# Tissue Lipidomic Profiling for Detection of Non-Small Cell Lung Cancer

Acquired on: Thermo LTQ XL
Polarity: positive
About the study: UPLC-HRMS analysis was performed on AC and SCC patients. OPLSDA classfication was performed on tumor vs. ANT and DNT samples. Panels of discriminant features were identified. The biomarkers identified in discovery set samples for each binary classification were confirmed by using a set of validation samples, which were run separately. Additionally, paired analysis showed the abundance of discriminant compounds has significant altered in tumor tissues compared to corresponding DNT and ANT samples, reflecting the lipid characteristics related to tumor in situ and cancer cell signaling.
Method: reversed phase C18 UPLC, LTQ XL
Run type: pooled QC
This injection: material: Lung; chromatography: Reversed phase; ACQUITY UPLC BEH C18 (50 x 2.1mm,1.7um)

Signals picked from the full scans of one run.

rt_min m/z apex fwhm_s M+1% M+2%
6.04 445.3665 4.7e5 30 - -
6.04 429.3718 2.8e5 30 - -
6.04 773.5293 1.2e5 45 - -
6.04 928.5881 7.2e4 30 - -
6.04 835.5296 4.3e4 30 - -
6.04 431.3822 2.6e4 38 - -
6.04 757.5273 2.3e4 77 - -
6.04 756.4867 1.9e4 51 - -
6.16 806.5700 2.4e7 32 52 8
6.16 744.5540 2.0e6 23 40 6
6.16 878.5741 1.2e6 32 - -
6.16 741.5251 2.5e5 23 13 -
6.16 880.5781 1.1e5 32 - -
6.16 844.5219 4.2e4 30 - -
6.16 103.1110 2.0e4 60 - -
6.27 832.5846 3.1e6 23 52 -
6.27 792.5893 8.9e5 21 41 -
6.27 858.5991 6.8e5 28 45 -
6.27 771.5717 2.6e5 21 - -
6.27 784.5112 1.5e5 28 32 -
6.27 810.5246 8.8e4 28 46 -
6.43 766.5719 3.8e5 20 38 -
6.51 703.5759 5.8e7 26 44 11
6.51 706.5378 2.6e7 20 42 9
6.51 536.5021 2.7e5 16 - -
6.51 776.5774 1.1e5 35 - -
6.51 760.5103 8.8e4 41 38 -
6.51 1438.0792 7.0e4 16 - -
6.51 787.5262 4.0e4 54 - -
6.61 764.5228 1.4e6 30 29 -
6.61 748.5260 4.4e5 26 43 9
6.61 1485.1341 3.5e5 21 - -
6.61 1488.0960 1.9e5 21 91 -
6.61 1436.1196 1.1e5 21 - -
6.61 200.0341 5.0e4 21 - -
6.61 189.3690 2.5e4 50 - -
6.61 189.3324 1.7e4 70 - -
6.61 1142.3155 1.6e4 35 - -
6.70 782.5701 7.8e7 21 48 13
6.70 722.5119 6.1e5 21 40 -
6.70 790.5353 5.4e5 21 45 -
6.70 730.5935 4.6e5 15 - -
6.70 732.5277 1.9e5 27 - -
6.70 198.1516 8.9e4 52 - -
6.70 804.5475 8.7e4 30 - -
6.70 200.0316 6.6e4 41 - -
6.70 429.6307 4.3e4 77 - -
6.70 1455.0565 3.5e4 21 - -
6.70 241.6687 2.4e4 64 - -
6.70 189.3425 2.3e4 60 - -
6.70 189.3644 1.6e4 70 - -
6.70 189.3584 1.5e4 95 - -
6.78 732.5543 3.6e7 27 45 11
6.78 808.5845 2.8e7 21 52 14
6.78 1464.0973 5.7e5 21 85 34
6.78 1481.0760 5.0e4 26 - -
6.78 742.5736 4.2e4 48 45 -
6.86 790.5731 1.7e6 16 41 -
6.86 834.5989 1.6e6 21 37 7
6.86 1490.1139 8.5e5 21 94 34
6.86 786.5242 8.6e4 21 - -
6.86 774.5399 6.2e4 33 - -
6.86 273.4986 2.4e4 88 - -
6.96 758.5702 1.4e8 22 47 12
6.96 189.6446 1.6e5 22 - -
6.96 780.5483 1.6e5 22 45 -
6.96 796.5222 1.2e5 22 42 12
6.96 198.1487 1.1e5 70 - -
6.96 777.5391 9.5e4 26 - -
6.96 200.0371 9.2e4 50 - -
6.96 800.1391 4.6e4 51 - -
6.96 429.6259 4.2e4 37 - -
6.96 966.6609 3.5e4 64 - -
6.96 752.5403 3.1e4 28 - -
6.96 315.6471 2.8e4 64 - -
6.96 241.6656 2.6e4 54 - -
6.96 198.2306 1.9e4 70 - -
6.96 189.3526 1.7e4 72 - -
6.96 190.9480 1.6e4 71 - -
6.96 189.3299 1.6e4 70 - -
7.05 283.7466 1.1e5 88 - -
7.05 784.6337 8.5e4 49 57 -
7.05 198.1453 8.4e4 71 - -
7.05 928.5888 7.4e4 22 - -
7.05 820.5806 6.7e4 22 - -
7.05 618.6657 2.5e4 64 - -
7.14 784.5847 5.2e7 22 49 13
7.14 740.5228 7.8e6 17 44 8
7.14 690.5053 2.1e5 23 47 -
7.14 806.5641 1.2e5 28 - -
7.14 822.5367 6.7e4 17 69 -
7.14 785.4949 4.2e4 44 - -
7.14 125.9854 2.4e4 51 - -
7.23 705.5903 9.2e6 23 - -
7.23 766.5388 8.0e6 23 47 -
7.23 818.6039 1.7e6 23 - -
7.23 736.5266 1.9e4 53 - -
7.33 808.5843 3.9e6 22 48 -
7.33 860.6130 1.4e5 22 52 -
7.33 792.5507 1.4e5 22 50 -
7.33 813.6064 8.7e4 37 - -
7.43 767.5778 1.3e7 18 - -
7.43 720.5541 9.0e6 18 44 9
7.43 748.5284 7.8e6 24 47 -
7.43 836.5422 9.7e5 37 40 10
7.43 854.5735 6.5e5 24 38 -
7.43 769.5821 3.1e5 24 - -
7.43 766.5997 1.4e5 18 - -
7.43 1468.0692 5.8e4 28 - -
7.43 766.5054 5.7e4 30 - -
7.51 904.5919 8.3e6 24 50 11
7.51 792.5896 4.7e6 24 46 9
7.51 716.5232 3.7e6 24 42 5
7.51 717.5901 1.7e6 24 - -
7.51 774.5427 1.4e6 24 37 7
7.51 100.6231 2.3e5 18 - -
7.51 785.5548 5.6e4 24 - -
7.51 1465.0403 4.0e4 24 - -
7.51 887.5604 3.6e4 25 - -
7.62 810.5996 7.3e6 43 47 11
7.62 746.5700 7.0e6 25 43 9
7.62 742.5395 6.6e6 20 44 8
7.62 796.5853 4.3e6 20 47 9
7.62 740.5442 8.0e5 20 27 -
7.62 716.5578 7.9e5 31 31 -
7.62 692.5583 6.2e5 20 - -
7.62 930.6032 8.0e4 25 - -
7.62 1459.0548 4.8e4 25 - -
7.62 904.6294 4.1e4 18 - -
7.73 886.6295 2.5e5 19 53 -
7.73 822.5980 2.0e5 20 49 10
7.73 1491.0623 7.5e4 33 - -
7.73 743.6041 3.2e4 36 - -
7.85 768.5898 2.1e7 26 48 13
7.85 794.6052 2.1e7 19 51 13
7.85 742.5746 6.7e6 19 47 10
7.85 718.5741 7.8e5 32 33 -
7.85 816.5716 2.6e5 33 - -
7.85 102.1270 1.6e5 90 - -
7.85 429.4034 8.4e4 39 - -
7.85 807.6338 2.5e4 25 - -
7.85 386.3526 1.9e4 76 - -
7.93 880.5902 1.3e6 32 50 8
7.93 793.5777 8.3e5 32 17 -
7.93 820.6190 7.3e5 25 39 -
7.93 762.5269 5.4e5 40 25 5
7.93 794.5620 1.0e5 19 - -
8.06 680.4801 9.7e6 20 47 -
8.06 810.6005 8.6e6 25 50 12
8.06 834.6004 8.3e6 20 53 19
8.06 772.5847 6.3e6 25 46 9
8.06 812.5429 1.7e6 42 40 8
8.06 663.4528 1.2e6 20 - -
8.06 838.5565 2.4e5 42 35 11
8.06 799.6006 1.1e5 32 20 -
8.06 1466.0499 4.5e4 50 - -
8.06 1499.0641 4.5e4 25 - -
8.06 811.5652 2.3e4 50 - -
8.06 103.1110 1.8e4 76 - -
8.16 724.5279 2.2e7 20 46 11
8.16 1474.0620 1.4e6 28 - -
8.16 780.5877 2.4e5 28 43 19
8.27 750.5431 1.2e7 21 48 12
8.27 744.5906 7.0e6 30 46 -
8.27 770.6050 4.2e6 23 47 9
8.27 384.3466 1.3e6 85 21 -
8.27 776.5573 5.9e5 23 36 -
8.27 754.5365 3.5e5 37 - -
8.27 768.5523 3.0e5 21 39 -
8.27 1494.1203 1.0e5 21 - -
8.27 338.3409 6.4e4 62 - -
8.27 747.5972 5.5e4 21 - -
8.27 806.6038 3.0e4 30 - -
8.27 792.6108 2.5e4 104 - -
8.27 200.0381 2.4e4 61 - -
8.27 382.3300 1.6e4 64 - -
8.40 538.5182 6.3e6 22 - -
8.40 788.5428 2.4e6 28 43 6
8.40 906.6044 2.7e5 22 42 -
8.55 734.5708 1.0e8 19 44 11
8.55 756.5494 8.0e4 29 - -
8.55 198.1553 7.8e4 67 - -
8.55 1484.1005 6.5e4 27 139 -
8.63 731.6077 2.9e6 15 25 3
8.63 1496.1511 1.8e6 32 22 -
8.63 700.5278 1.2e6 24 37 6
8.63 792.5506 2.5e5 49 - -
8.63 761.6116 1.3e5 38 47 -
8.63 200.0342 7.8e4 24 - -
8.63 800.1214 3.8e4 83 - -
8.63 273.4988 3.0e4 29 - -
8.63 189.3447 2.5e4 67 - -
8.63 189.3373 1.9e4 67 - -
8.63 1142.3268 1.9e4 59 - -
8.63 1111.6994 1.8e4 67 - -
8.63 189.3595 1.7e4 27 - -
8.63 189.3340 1.6e4 74 - -
8.72 760.5856 9.5e7 20 46 12
8.72 793.5545 3.6e5 15 - -
8.72 190.1485 1.2e5 25 - -
